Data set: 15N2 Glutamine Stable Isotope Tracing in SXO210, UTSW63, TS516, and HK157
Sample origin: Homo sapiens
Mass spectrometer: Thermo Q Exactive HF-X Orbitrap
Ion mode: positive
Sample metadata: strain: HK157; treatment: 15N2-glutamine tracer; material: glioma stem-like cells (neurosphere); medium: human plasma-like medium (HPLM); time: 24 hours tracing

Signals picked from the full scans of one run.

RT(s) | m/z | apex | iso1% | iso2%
593 | 364.865 | 2.2e4 | - | -
594 | 136.061 | 1.4e5 | - | -
594 | 205.047 | 3.0e4 | - | -
594 | 400.886 | 2.9e4 | - | -
594 | 82.065 | 2.5e4 | - | -
594 | 235.080 | 2.4e4 | - | -
594 | 178.035 | 2.2e4 | - | -
595 | 195.122 | 3.4e4 | - | -
595 | 695.077 | 3.4e4 | - | -
595 | 362.062 | 3.3e4 | - | -
595 | 122.088 | 3.0e4 | - | -
595 | 114.892 | 2.6e4 | - | -
595 | 234.917 | 2.2e4 | - | -
596 | 122.056 | 7.2e4 | - | -
596 | 340.080 | 6.1e4 | - | -
596 | 200.058 | 5.0e4 | - | -
596 | 571.995 | 4.2e4 | - | -
596 | 139.050 | 2.9e4 | - | -
597 | 635.139 | 1.9e5 | 42 | -
597 | 140.001 | 1.1e5 | - | -
597 | 307.082 | 5.2e4 | - | -
597 | 589.922 | 5.2e4 | - | -
597 | 158.012 | 4.4e4 | - | -
597 | 586.974 | 4.3e4 | - | -
597 | 85.041 | 3.6e4 | - | -
599 | 545.957 | 1.9e5 | - | -
599 | 91.054 | 1.8e5 | - | -
599 | 551.965 | 1.7e5 | - | -
599 | 346.046 | 7.5e4 | - | -
599 | 567.926 | 7.4e4 | 54 | 45
599 | 180.086 | 6.8e4 | - | -
599 | 532.975 | 6.8e4 | - | -
599 | 657.121 | 6.6e4 | 58 | -
599 | 651.113 | 6.4e4 | 53 | -
599 | 224.842 | 6.1e4 | - | -
599 | 130.061 | 5.4e4 | - | -
599 | 589.908 | 4.2e4 | - | -
599 | 633.956 | 4.1e4 | - | -
599 | 533.960 | 4.0e4 | - | -
599 | 205.081 | 3.8e4 | - | -
599 | 567.968 | 3.8e4 | - | -
599 | 590.005 | 3.3e4 | - | -
599 | 673.095 | 3.3e4 | - | -
599 | 611.975 | 2.9e4 | 52 | -
599 | 296.101 | 2.9e4 | - | -
599 | 149.044 | 2.7e4 | - | -
599 | 673.907 | 2.7e4 | - | -
599 | 110.060 | 2.5e4 | - | -
599 | 469.854 | 2.5e4 | - | -
599 | 595.929 | 2.2e4 | - | -
600 | 510.992 | 3.0e5 | - | -
600 | 301.042 | 8.5e4 | - | -
600 | 331.053 | 7.4e4 | - | -
600 | 293.097 | 6.8e4 | - | -
600 | 573.947 | 5.5e4 | 50 | -
600 | 589.007 | 5.3e4 | - | -
600 | 589.949 | 4.8e4 | - | -
600 | 268.132 | 3.7e4 | - | -
600 | 569.934 | 3.6e4 | - | -
600 | 204.097 | 3.5e4 | - | -
600 | 611.903 | 3.5e4 | - | -
600 | 280.982 | 3.4e4 | - | -
600 | 264.090 | 3.1e4 | - | -
600 | 679.103 | 3.0e4 | - | -
600 | 672.907 | 2.6e4 | - | -
600 | 484.115 | 2.6e4 | - | -
600 | 151.096 | 2.6e4 | - | -
601 | 551.952 | 1.7e5 | 45 | 57
601 | 184.073 | 1.3e5 | - | -
601 | 546.954 | 8.1e4 | - | -
601 | 570.996 | 7.2e4 | - | -
601 | 511.989 | 5.9e4 | - | -
601 | 547.951 | 5.5e4 | 54 | -
601 | 553.960 | 5.0e4 | - | -
601 | 122.107 | 5.0e4 | - | -
601 | 251.054 | 5.0e4 | - | -
601 | 403.131 | 4.6e4 | - | -
601 | 587.972 | 3.0e4 | - | -
601 | 611.931 | 3.0e4 | - | -
601 | 554.957 | 3.0e4 | - | -
601 | 328.160 | 2.7e4 | - | -
601 | 403.179 | 2.3e4 | - | -
602 | 104.992 | 1.2e5 | - | -
602 | 567.940 | 9.3e4 | - | -
602 | 532.962 | 8.9e4 | 33 | -
602 | 552.962 | 6.3e4 | - | -
602 | 744.081 | 5.5e4 | 49 | -
602 | 573.934 | 3.7e4 | - | -
602 | 649.929 | 3.0e4 | - | -
602 | 671.911 | 2.8e4 | - | -
602 | 227.063 | 2.8e4 | - | -
602 | 590.905 | 2.8e4 | - | -
602 | 336.846 | 2.7e4 | - | -
602 | 627.905 | 2.5e4 | - | -
602 | 197.053 | 2.5e4 | - | -
603 | 171.112 | 2.1e5 | - | -
603 | 189.073 | 1.1e5 | - | -
603 | 147.076 | 6.0e4 | - | -
603 | 134.117 | 4.1e4 | - | -
603 | 572.992 | 4.0e4 | - | -
603 | 232.061 | 3.5e4 | - | -
603 | 85.041 | 3.0e4 | - | -
603 | 172.096 | 2.4e4 | - | -
603 | 428.035 | 2.4e4 | - | -
604 | 132.076 | 1.8e5 | - | -
604 | 148.073 | 5.7e4 | - | -
604 | 72.081 | 4.6e4 | - | -
604 | 131.046 | 4.5e4 | - | -
604 | 575.940 | 2.5e4 | - | -
604 | 120.966 | 2.4e4 | - | -
604 | 239.105 | 2.3e4 | - | -
604 | 240.094 | 2.3e4 | - | -
604 | 82.052 | 2.1e4 | - | -
606 | 238.037 | 3.9e4 | - | -
606 | 175.118 | 2.4e4 | - | -
606 | 334.960 | 2.2e4 | - | -
607 | 136.061 | 1.6e5 | - | -
607 | 314.917 | 2.9e4 | - | -
607 | 158.165 | 2.6e4 | - | -
608 | 140.985 | 1.1e5 | - | -
608 | 375.936 | 9.6e4 | - | -
608 | 112.895 | 8.4e4 | - | -
608 | 337.886 | 2.5e4 | - | -
608 | 118.062 | 2.1e4 | - | -
609 | 452.879 | 6.3e4 | - | -
609 | 122.073 | 2.5e4 | - | -
609 | 156.990 | 2.3e4 | - | -
609 | 558.788 | 2.1e4 | - | -
609 | 270.953 | 2.1e4 | - | -
610 | 375.008 | 5.0e4 | - | -
610 | 383.216 | 2.3e4 | - | -
610 | 107.966 | 2.3e4 | - | -
610 | 234.909 | 2.2e4 | - | -
610 | 138.066 | 2.1e4 | - | -
611 | 80.948 | 1.2e5 | - | -
611 | 390.876 | 6.7e4 | - | -
611 | 172.975 | 4.4e4 | - | -
611 | 359.028 | 4.4e4 | - | -
611 | 454.814 | 3.2e4 | - | -
611 | 319.876 | 2.4e4 | - | -
611 | 367.910 | 2.3e4 | - | -
611 | 416.859 | 2.1e4 | - | -
611 | 396.914 | 2.1e4 | - | -
613 | 94.929 | 1.7e5 | - | -
613 | 374.902 | 7.3e4 | - | -
613 | 468.853 | 6.6e4 | - | -
613 | 224.843 | 5.8e4 | - | -
613 | 162.899 | 5.2e4 | - | -
613 | 396.841 | 3.2e4 | - | -
614 | 303.902 | 3.1e4 | - | -
614 | 239.148 | 2.5e4 | - | -
615 | 96.921 | 1.1e5 | - | -
615 | 438.840 | 2.9e4 | - | -
616 | 250.891 | 5.2e4 | - | -
616 | 203.052 | 4.8e4 | - | -
616 | 122.088 | 2.7e4 | - | -
616 | 289.044 | 2.6e4 | - | -
616 | 461.899 | 2.4e4 | - | -
617 | 136.096 | 7.9e4 | - | -
617 | 267.062 | 4.7e4 | - | -
617 | 409.952 | 2.4e4 | - | -
618 | 85.041 | 4.4e4 | - | -
618 | 393.946 | 3.8e4 | - | -
618 | 202.885 | 2.4e4 | - | -
620 | 90.091 | 3.2e5 | - | -
620 | 104.107 | 4.3e4 | - | -
620 | 311.944 | 3.9e4 | - | -
620 | 342.854 | 2.3e4 | - | -
621 | 205.154 | 7.2e4 | - | -
621 | 172.922 | 5.9e4 | - | -
621 | 408.998 | 3.7e4 | - | -
621 | 294.876 | 3.6e4 | - | -
621 | 96.927 | 2.4e4 | - | -
622 | 349.060 | 2.2e5 | - | -
622 | 365.035 | 1.7e5 | - | -
622 | 387.016 | 9.9e4 | - | -
622 | 149.070 | 9.4e4 | - | -
622 | 131.046 | 9.4e4 | - | -
622 | 371.042 | 9.0e4 | - | -
622 | 148.073 | 8.0e4 | - | -
622 | 350.058 | 4.9e4 | - | -
622 | 209.012 | 3.0e4 | - | -
622 | 162.112 | 2.3e4 | - | -
622 | 406.850 | 2.3e4 | - | -
622 | 381.008 | 2.2e4 | - | -
623 | 156.948 | 4.3e4 | - | -
623 | 227.063 | 3.3e4 | - | -
623 | 134.966 | 3.3e4 | - | -
623 | 402.990 | 3.2e4 | - | -
623 | 197.053 | 3.1e4 | - | -
623 | 188.896 | 2.9e4 | - | -
623 | 340.949 | 2.8e4 | - | -
624 | 285.068 | 1.6e5 | - | -
624 | 156.076 | 1.2e5 | - | -
624 | 102.055 | 1.0e5 | - | -
624 | 213.097 | 9.4e4 | - | -
624 | 403.130 | 6.0e4 | - | -
624 | 484.983 | 5.7e4 | - | -
624 | 469.010 | 5.6e4 | - | -
624 | 338.798 | 5.6e4 | - | -
624 | 228.195 | 4.2e4 | - | -
624 | 198.865 | 3.7e4 | - | -
624 | 566.976 | 2.9e4 | - | -
624 | 193.133 | 2.8e4 | - | -
624 | 153.091 | 2.3e4 | - | -
624 | 276.195 | 2.3e4 | - | -
625 | 306.094 | 2.3e5 | - | -
625 | 447.027 | 1.3e5 | - | -
625 | 301.042 | 8.7e4 | - | -
625 | 147.076 | 7.0e4 | - | -
625 | 85.041 | 6.9e4 | - | -
625 | 262.896 | 4.9e4 | - | -
625 | 89.034 | 4.6e4 | - | -
625 | 287.086 | 4.3e4 | - | -
625 | 271.052 | 2.8e4 | - | -
625 | 159.112 | 2.3e4 | - | -
627 | 210.079 | 2.1e5 | - | -
627 | 184.073 | 1.3e5 | - | -
627 | 463.001 | 1.2e5 | - | -
627 | 429.010 | 1.0e5 | - | -
627 | 149.057 | 1.0e5 | - | -
627 | 310.200 | 6.0e4 | - | -
627 | 180.086 | 5.9e4 | - | -
627 | 254.979 | 5.9e4 | - | -
627 | 198.088 | 5.3e4 | - | -
627 | 212.842 | 5.2e4 | - | -
627 | 582.950 | 5.0e4 | - | -
627 | 134.044 | 4.6e4 | - | -
627 | 249.071 | 4.5e4 | - | -
627 | 236.860 | 2.8e4 | - | -
627 | 182.892 | 2.5e4 | - | -
627 | 466.967 | 2.2e4 | - | -
628 | 170.128 | 2.4e5 | - | -
628 | 414.783 | 1.9e5 | - | -
628 | 382.835 | 1.4e5 | - | -
628 | 114.055 | 1.4e5 | - | -
628 | 284.869 | 1.2e5 | - | -
628 | 356.074 | 1.1e5 | - | -
628 | 220.915 | 1.1e5 | - | -
628 | 247.092 | 1.0e5 | - | -
628 | 183.964 | 1.0e5 | - | -
628 | 257.932 | 8.3e4 | - | -
628 | 309.087 | 8.2e4 | - | -
628 | 73.273 | 7.1e4 | - | -
628 | 144.934 | 7.0e4 | - | -
628 | 472.975 | 6.9e4 | - | -
628 | 534.732 | 6.8e4 | - | -
628 | 430.757 | 6.5e4 | - | -
628 | 378.056 | 5.5e4 | - | -
628 | 310.809 | 5.3e4 | - | -
628 | 556.714 | 5.2e4 | - | -
628 | 400.806 | 5.0e4 | - | -
628 | 160.910 | 4.7e4 | - | -
628 | 269.098 | 4.6e4 | - | -
628 | 160.908 | 4.3e4 | - | -
628 | 540.740 | 4.1e4 | - | -
628 | 150.026 | 3.6e4 | - | -
628 | 141.065 | 3.4e4 | - | -
628 | 354.026 | 3.1e4 | - | -
628 | 73.274 | 3.0e4 | - | -
628 | 307.025 | 3.0e4 | - | -
628 | 296.832 | 2.9e4 | - | -
628 | 232.065 | 2.9e4 | - | -
628 | 369.999 | 2.7e4 | - | -
628 | 472.812 | 2.5e4 | - | -
628 | 357.072 | 2.4e4 | - | -
628 | 281.050 | 2.3e4 | - | -
629 | 174.886 | 3.2e5 | - | -
629 | 210.133 | 2.6e5 | 8 | -
629 | 398.809 | 2.6e5 | - | -
629 | 205.081 | 1.3e5 | - | -
629 | 316.816 | 9.8e4 | - | -
629 | 420.791 | 9.5e4 | - | -
629 | 224.843 | 8.6e4 | - | -
629 | 356.838 | 8.0e4 | - | -
629 | 518.758 | 7.9e4 | - | -
629 | 280.858 | 7.1e4 | - | -
629 | 236.889 | 6.9e4 | - | -
629 | 436.765 | 6.4e4 | - | -
629 | 264.883 | 5.9e4 | - | -
629 | 450.992 | 5.8e4 | - | -
629 | 250.024 | 5.5e4 | - | -
629 | 217.081 | 5.2e4 | - | -
629 | 340.864 | 5.0e4 | - | -
629 | 416.781 | 4.3e4 | - | -
629 | 476.786 | 4.2e4 | - | -
629 | 213.159 | 4.1e4 | - | -
629 | 404.817 | 4.1e4 | - | -
629 | 550.706 | 3.9e4 | - | -
629 | 451.883 | 3.7e4 | - | -
629 | 314.145 | 3.6e4 | - | -
629 | 488.948 | 3.3e4 | - | -
629 | 332.791 | 2.5e4 | - | -
629 | 531.965 | 2.4e4 | - | -
629 | 194.997 | 2.4e4 | - | -
629 | 174.112 | 2.2e4 | - | -
630 | 300.842 | 2.0e5 | - | -
630 | 220.886 | 4.9e4 | - | -
630 | 195.122 | 3.5e4 | - | -
630 | 359.905 | 3.4e4 | - | -
630 | 107.085 | 3.2e4 | - | -
630 | 118.065 | 3.0e4 | - | -
630 | 341.017 | 3.0e4 | - | -
630 | 127.050 | 2.9e4 | - | -
630 | 372.812 | 2.4e4 | - | -
631 | 196.868 | 3.1e5 | - | -
631 | 358.871 | 7.4e4 | - | -
631 | 374.845 | 6.0e4 | - | -
631 | 322.824 | 5.6e4 | - | -
631 | 177.086 | 5.6e4 | - | -
631 | 315.067 | 4.9e4 | - | -
631 | 492.814 | 3.1e4 | - | -
631 | 204.912 | 3.0e4 | - | -
631 | 238.852 | 2.6e4 | - | -
631 | 92.057 | 2.4e4 | - | -
631 | 121.101 | 2.2e4 | - | -
632 | 172.922 | 3.1e4 | - | -
634 | 122.083 | 8.6e4 | - | -
634 | 265.111 | 8.3e4 | - | -
634 | 172.116 | 2.5e4 | - | -
635 | 112.075 | 2.1e4 | - | -
636 | 390.981 | 3.4e4 | - | -
636 | 234.917 | 2.8e4 | - | -
637 | 398.849 | 4.9e4 | - | -
638 | 338.883 | 8.2e4 | 18 | 25
638 | 82.945 | 3.6e4 | - | -
638 | 303.902 | 3.3e4 | - | -
638 | 114.892 | 2.8e4 | - | -
638 | 171.132 | 2.3e4 | - | -
640 | 80.948 | 1.1e5 | - | -
640 | 368.999 | 5.8e4 | - | -
640 | 142.948 | 5.7e4 | - | -
640 | 90.074 | 4.2e4 | - | -
641 | 266.865 | 5.1e4 | - | -
641 | 370.981 | 2.8e4 | - | -
641 | 98.984 | 2.6e4 | - | -
641 | 558.787 | 2.6e4 | - | -
641 | 240.094 | 2.3e4 | - | -
642 | 132.076 | 1.7e5 | - | -
642 | 98.919 | 3.9e4 | - | -
642 | 309.164 | 3.2e4 | - | -
642 | 96.927 | 3.2e4 | - | -
642 | 196.877 | 2.6e4 | - | -
642 | 461.899 | 2.4e4 | - | -
642 | 188.175 | 2.3e4 | - | -
643 | 146.925 | 4.9e4 | - | -
643 | 118.088 | 2.4e4 | - | -
643 | 132.084 | 2.4e4 | - | -
643 | 224.062 | 2.3e4 | - | -
643 | 107.085 | 2.1e4 | - | -
643 | 120.966 | 2.1e4 | - | -
644 | 253.043 | 9.4e4 | - | -
644 | 180.903 | 4.9e4 | - | -
644 | 122.078 | 4.6e4 | - | -
644 | 107.967 | 2.4e4 | - | -
645 | 304.898 | 8.0e4 | 24 | -
645 | 529.983 | 3.5e4 | - | -
645 | 270.953 | 2.7e4 | - | -
645 | 380.867 | 2.1e4 | - | -
647 | 218.936 | 2.6e4 | - | -
647 | 144.047 | 2.5e4 | - | -
647 | 551.965 | 2.4e4 | - | -
647 | 391.875 | 2.4e4 | - | -
647 | 134.081 | 2.3e4 | - | -
648 | 269.017 | 2.2e5 | 14 | -
648 | 320.872 | 6.9e4 | - | -
648 | 567.891 | 2.5e4 | - | -
648 | 396.915 | 2.5e4 | - | -
648 | 319.876 | 2.4e4 | - | -
648 | 178.035 | 2.3e4 | - | -
649 | 96.922 | 1.1e5 | - | -
649 | 506.956 | 1.1e5 | - | -
649 | 175.143 | 9.4e4 | - | -
649 | 338.340 | 3.7e4 | - | -
649 | 523.927 | 3.7e4 | - | -
649 | 550.920 | 3.3e4 | - | -
649 | 158.165 | 2.9e4 | - | -
649 | 321.912 | 2.2e4 | - | -
649 | 151.115 | 2.2e4 | - | -
650 | 485.971 | 2.7e5 | - | -
650 | 484.974 | 2.7e5 | - | -
650 | 91.054 | 1.9e5 | - | -
650 | 112.895 | 7.1e4 | - | -
650 | 502.998 | 4.6e4 | - | -
650 | 508.950 | 3.8e4 | - | -
650 | 149.070 | 3.3e4 | - | -
650 | 528.925 | 2.9e4 | - | -
650 | 172.096 | 2.5e4 | - | -
650 | 152.070 | 2.4e4 | - | -
650 | 518.898 | 2.3e4 | - | -
650 | 566.894 | 2.2e4 | - | -
651 | 136.061 | 1.4e5 | - | -
651 | 507.953 | 9.7e4 | - | -
651 | 322.909 | 7.4e4 | - | -
651 | 528.938 | 7.0e4 | - | -
651 | 486.967 | 6.8e4 | - | -
651 | 506.943 | 6.5e4 | - | -
651 | 507.941 | 5.9e4 | - | -
651 | 522.930 | 4.7e4 | - | -
651 | 529.934 | 4.5e4 | - | -
